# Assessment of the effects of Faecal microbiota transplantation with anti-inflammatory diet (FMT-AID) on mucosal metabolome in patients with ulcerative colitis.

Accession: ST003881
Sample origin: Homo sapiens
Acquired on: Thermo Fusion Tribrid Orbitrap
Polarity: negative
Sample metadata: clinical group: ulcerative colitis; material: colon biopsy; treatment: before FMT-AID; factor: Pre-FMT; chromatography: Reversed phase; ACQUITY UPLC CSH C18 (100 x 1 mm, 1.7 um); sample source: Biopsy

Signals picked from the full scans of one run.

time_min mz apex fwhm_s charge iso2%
7.74 315.0699 2.4e4 7 - -
7.74 112.9990 1.9e4 50 - -
7.74 593.1517 1.2e4 7 - -
7.74 253.9188 8.6e3 89 - -
7.74 73.0293 6.4e3 18 - -
7.77 342.2399 4.1e4 7 - -
7.77 528.7107 1.3e4 9 - -
7.77 372.2142 1.2e4 9 - -
7.77 371.2301 1.0e4 11 - -
7.77 192.9935 8.9e3 50 - -
7.77 159.0298 8.5e3 52 - -
7.77 116.9145 7.0e3 25 - -
7.80 195.0639 3.0e4 9 - -
7.80 597.1826 2.8e4 5 - -
7.80 279.1239 2.6e4 7 - -
7.80 189.0768 2.6e4 12 - -
7.80 534.2934 2.1e4 7 - -
7.80 339.0722 9.8e3 36 - -
7.80 169.0506 7.5e3 32 - -
7.83 449.2042 6.5e4 7 - -
7.83 138.0195 6.3e4 11 - -
7.83 625.1775 4.3e4 7 - -
7.83 579.1722 4.1e4 7 - -
7.83 287.0860 3.4e4 9 - -
7.83 332.0665 3.1e4 9 - -
7.83 338.0834 2.3e4 9 - -
7.83 418.1655 2.2e4 7 - -
7.83 217.1081 1.9e4 9 - -
7.83 577.1566 1.4e4 14 - -
7.83 196.0251 1.1e4 16 - -
7.83 427.2563 1.0e4 11 - -
7.83 71.0136 7.1e3 25 - -
7.86 533.1302 2.2e4 9 - -
7.86 340.1879 1.9e4 9 - -
7.86 245.1031 1.1e4 32 - -
7.86 415.2199 1.0e4 9 - -
7.86 248.9711 9.6e3 62 - -
7.86 239.9973 9.0e3 32 - -
7.86 112.9723 7.4e3 36 - -
7.89 91.0128 4.4e4 20 - -
7.89 230.9559 4.3e4 213 - -
7.89 454.2671 2.9e4 9 - -
7.89 130.0589 2.7e4 107 - -
7.89 297.0618 1.9e4 78 - -
7.89 397.2457 1.6e4 16 - -
7.89 306.9377 1.2e4 32 - -
7.89 364.1881 1.1e4 18 - -
7.89 325.8623 8.7e3 32 - -
7.89 270.9710 6.8e3 21 - -
7.92 910.4901 9.0e4 7 1 -
7.92 547.2811 6.1e4 7 2 -
7.92 267.0440 5.5e4 122 - -
7.92 443.2877 5.5e4 7 - -
7.92 185.0819 4.2e4 28 - -
7.92 334.1775 2.5e4 7 - -
7.92 374.1758 2.3e4 7 - -
7.92 197.0431 1.9e4 59 - -
7.92 294.9539 1.5e4 28 - -
7.92 262.9869 1.3e4 110 - -
7.92 493.1466 1.2e4 23 - -
7.92 528.3039 1.1e4 7 - -
7.92 114.0195 8.7e3 23 - -
7.92 242.1763 8.7e3 34 - -
7.92 181.0506 8.5e3 46 - -
7.92 429.2356 8.0e3 7 - -
7.95 275.1039 1.2e5 7 1 -
7.95 91.0044 5.7e4 7 - -
7.95 364.1251 2.8e4 227 - -
7.95 437.2770 2.0e4 7 - -
7.95 188.9863 1.8e4 94 - -
7.95 374.2107 1.4e4 12 - -
7.95 226.9661 1.3e4 167 - -
7.95 222.0408 1.2e4 41 - -
7.95 211.0612 1.1e4 100 - -
7.95 287.0312 1.1e4 53 - -
7.95 228.9941 1.0e4 43 - -
7.95 259.0101 8.9e3 11 - -
7.95 91.0088 8.6e3 12 - -
7.95 186.9294 6.4e3 18 - -
7.98 655.1885 4.0e4 7 - -
7.98 613.3208 3.7e4 7 - -
7.98 248.0930 3.7e4 12 - -
7.98 269.0206 3.4e4 60 - -
7.98 645.1595 2.8e4 7 - -
7.98 677.1705 2.5e4 7 - -
7.98 504.2830 2.1e4 7 - -
7.98 229.1082 1.7e4 14 - -
7.98 321.0704 1.5e4 7 - -
7.98 89.0151 1.3e4 30 - -
7.98 349.9067 9.1e3 34 - -
7.98 211.9180 6.7e3 14 - -
7.98 142.9288 6.5e3 11 - -
8.01 515.2837 8.2e4 7 1 -
8.01 175.0975 7.4e4 9 - -
8.01 304.0804 7.1e4 11 - -
8.01 127.0763 3.7e4 21 - -
8.01 345.0982 3.5e4 7 - -
8.01 551.2475 2.5e4 18 - -
8.01 336.0182 2.1e4 7 - -
8.01 745.2952 1.7e4 9 2 -
8.01 162.9823 1.1e4 135 - -
8.01 172.9578 7.6e3 21 - -
8.01 214.0333 7.4e3 14 - -
8.01 268.9549 7.0e3 21 - -
8.01 261.0076 6.8e3 14 - -
8.01 203.0866 6.5e3 12 - -
8.01 100.9257 6.3e3 7 - -
8.04 204.9812 7.7e4 115 - -
8.04 349.0601 3.4e4 68 - -
8.04 461.1092 3.0e4 7 - -
8.04 258.0205 1.5e4 107 - -
8.04 266.5380 1.0e4 76 - -
8.04 392.1830 8.6e3 9 - -
8.04 163.0247 7.8e3 108 - -
8.07 227.0926 5.8e4 12 - -
8.07 202.9971 5.5e4 121 - -
8.07 197.0819 3.7e4 9 - -
8.07 332.2808 3.4e4 7 - -
8.07 168.0302 2.9e4 20 - -
8.07 269.1033 2.3e4 14 - -
8.07 204.9566 1.7e4 60 - -
8.07 254.0543 1.7e4 115 - -
8.07 251.0309 1.1e4 103 - -
8.07 172.0154 1.0e4 83 - -
8.07 300.9023 8.1e3 30 - -
8.07 176.9520 8.0e3 34 - -
8.07 259.9339 7.7e3 20 - -
8.07 112.0402 7.5e3 30 - -
8.07 109.0293 6.9e3 34 - -
8.10 641.2687 8.3e4 5 2 -
8.10 217.1082 7.7e4 9 - -
8.10 589.3359 7.2e4 7 - -
8.10 408.1965 2.8e4 7 - -
8.10 385.1618 2.5e4 7 - -
8.10 281.1033 2.2e4 7 - -
8.10 356.2557 1.5e4 11 - -
8.10 237.0406 1.3e4 30 - -
8.10 468.2464 1.2e4 7 - -
8.10 237.0770 1.2e4 12 - -
8.10 254.9391 1.1e4 92 - -
8.10 259.1188 9.1e3 25 - -
8.10 326.9036 8.6e3 20 - -
8.10 246.0625 7.7e3 18 - -
8.10 187.9418 7.6e3 48 - -
8.10 132.9482 6.3e3 20 - -
8.13 198.0156 6.3e4 9 - -
8.13 316.9480 4.5e4 36 - -
8.13 828.4002 2.1e4 7 - -
8.13 305.1607 1.6e4 7 - -
8.13 220.0617 1.5e4 14 - -
8.13 323.1502 1.3e4 11 - -
8.13 184.0437 1.1e4 14 - -
8.13 179.0713 1.0e4 20 - -
8.13 148.9389 8.0e3 18 - -
8.13 271.9294 7.9e3 30 - -
8.13 289.9345 7.1e3 18 - -
8.16 360.1303 4.8e4 9 - -
8.16 387.1663 3.2e4 9 - -
8.16 200.1292 2.6e4 7 - -
8.16 487.2412 2.3e4 9 - -
8.16 302.0672 1.7e4 25 - -
8.16 299.1614 1.4e4 7 - -
8.16 301.0466 1.4e4 30 - -
8.16 539.1821 1.3e4 11 - -
8.16 514.8933 1.1e4 32 - -
8.16 407.0070 9.9e3 71 - -
8.16 236.0255 8.2e3 20 - -
8.16 177.0557 7.6e3 21 - -
8.16 145.9416 7.2e3 20 - -
8.16 213.9638 7.1e3 7 - -
8.16 299.9243 6.6e3 9 - -
8.16 368.0219 6.4e3 7 - -
8.16 240.0569 6.3e3 12 - -
8.19 211.0547 1.2e5 14 1 -
8.19 173.0819 1.1e5 11 1 -
8.19 325.1658 4.4e4 9 - -
8.19 243.0334 2.9e4 85 - -
8.19 328.9039 1.5e4 37 - -
8.19 238.9317 1.2e4 34 - -
8.19 279.0421 1.1e4 9 - -
8.19 299.0210 1.0e4 9 - -
8.19 452.9230 7.3e3 25 - -
8.19 361.1505 7.2e3 11 - -
8.22 485.1667 6.6e4 9 - -
8.22 154.9739 2.7e4 39 - -
8.22 200.0929 2.4e4 20 - -
8.22 528.2677 2.2e4 5 - -
8.22 446.9059 2.1e4 36 - -
8.22 508.8765 1.3e4 165 - -
8.22 322.8869 1.3e4 167 - -
8.22 181.0142 1.2e4 87 - -
8.22 383.0445 1.1e4 89 - -
8.22 262.9118 1.1e4 34 - -
8.22 303.0181 7.6e3 28 - -
8.22 85.0293 7.3e3 23 - -
8.22 116.9422 7.2e3 12 - -
8.25 317.1144 5.7e4 16 - -
8.25 371.1139 2.5e4 7 - -
8.25 221.0819 1.4e4 18 - -
8.25 299.0407 1.3e4 25 - -
